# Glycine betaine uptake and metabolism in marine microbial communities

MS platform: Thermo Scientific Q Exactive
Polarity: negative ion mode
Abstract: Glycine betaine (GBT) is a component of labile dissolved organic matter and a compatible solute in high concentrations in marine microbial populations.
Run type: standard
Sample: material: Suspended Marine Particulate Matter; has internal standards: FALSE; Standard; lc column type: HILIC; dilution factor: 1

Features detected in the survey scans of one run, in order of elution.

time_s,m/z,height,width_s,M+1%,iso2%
1189,61.016,7.6e5,18,-,-
1189,107.024,5.6e5,5,-,-
1189,99.019,4.9e5,4,-,-
1189,113.035,2.6e5,8,-,-
1189,73.028,2.4e5,34,-,-
1189,88.003,1.9e5,13,-,-
1189,115.039,1.8e5,31,-,-
1189,206.952,1.3e5,34,-,-
1189,127.050,1.3e5,23,-,-
1189,108.055,9.1e4,6,-,-
1189,112.039,8.2e4,9,-,-
1190,101.023,1.5e5,53,-,-
1190,96.969,1.3e5,25,-,-
1191,61.017,8.0e5,17,-,-
1191,133.984,1.3e5,7,-,-
1191,268.919,8.3e4,8,-,-
1193,60.870,6.3e5,5,-,-
1193,123.901,9.9e4,26,-,-
1194,184.062,1.9e5,25,-,-
1194,141.000,1.3e5,15,-,-
1194,129.091,1.3e5,30,-,-
1194,80.011,1.2e5,9,-,-
1197,140.965,3.8e5,143,-,-
1198,89.023,1.0e5,34,-,-
1199,105.045,8.7e5,8,-,-
1199,122.035,8.0e5,16,-,-
1199,66.009,6.7e5,7,-,-
1199,186.078,4.0e5,7,-,-
1199,202.073,3.4e5,10,-,-
1199,61.004,2.9e5,38,-,-
1199,108.056,1.8e5,10,-,-
1199,67.029,1.6e5,9,-,-
1199,110.043,1.5e5,8,-,-
1199,123.019,1.4e5,5,-,-
1199,150.030,1.2e5,10,-,-
1199,128.034,1.1e5,16,-,-
1199,165.077,8.1e4,7,-,-
1201,204.089,9.7e4,9,-,-
1201,133.059,9.3e4,5,-,-
1202,304.920,9.9e4,9,-,-
1204,115.039,1.7e5,19,-,-
1204,138.030,1.4e5,12,-,-
1204,138.019,1.0e5,11,-,-
1205,96.969,1.2e5,5,-,-
1206,84.019,1.8e5,8,-,-
1207,134.071,1.5e5,8,-,-
1207,101.034,1.3e5,10,-,-
1208,60.870,6.2e5,15,-,-
1211,67.029,2.1e5,6,-,-
1211,280.906,1.2e5,8,-,-
1211,100.003,1.0e5,18,-,-
1211,141.000,8.9e4,9,-,-
1212,165.019,1.3e5,33,-,-
1213,61.017,9.2e5,5,-,-
1213,138.030,1.5e5,6,-,-
1213,193.073,1.5e5,15,-,-
1213,88.003,1.3e5,15,-,-
1214,60.870,4.9e5,4,-,-
1214,216.089,2.3e5,13,-,-
1214,222.915,1.2e5,8,-,-
1214,80.011,1.0e5,9,-,-
1214,256.947,1.0e5,11,-,-
1214,160.062,1.0e5,11,-,-
1216,158.046,1.1e5,9,-,-
1216,80.916,1.1e5,5,-,-
1216,274.909,9.4e4,8,-,-
1217,61.027,3.2e5,10,-,-
1217,213.073,1.4e5,6,-,-
1218,253.903,1.2e5,12,-,-
1218,105.935,1.1e5,13,-,-
1219,114.935,1.4e5,71,-,-
1219,112.039,9.1e4,9,-,-
1220,158.072,9.7e4,9,-,-
1221,130.040,7.2e5,6,-,-
1221,133.051,5.7e5,10,-,-
1221,157.051,5.7e5,18,-,-
1221,171.067,5.3e5,19,-,-
1221,162.066,4.5e5,15,-,-
1221,119.024,3.4e5,5,-,-
1221,133.040,3.3e5,5,-,-
1221,177.077,3.3e5,12,-,-
1221,225.089,2.1e5,14,-,-
1221,191.057,1.6e5,29,-,-
1221,138.030,1.5e5,8,-,-
1221,179.057,1.3e5,16,-,-
1221,138.019,1.0e5,8,-,-
1222,61.036,2.7e5,51,-,-
1222,129.091,1.4e5,39,-,-
1222,61.009,1.3e5,16,-,-
1224,61.004,2.3e5,24,-,-
1224,113.034,1.8e5,11,-,-
1224,134.071,1.5e5,18,-,-
1225,214.080,2.0e5,24,-,-
1225,190.974,1.7e5,40,-,-
1226,89.023,6.7e4,5,-,-
1227,90.009,8.6e5,5,-,-
1227,189.078,5.2e5,4,-,-
1227,202.073,3.9e5,12,-,-
1227,198.078,2.9e5,51,-,-
1227,146.035,2.8e5,6,-,-
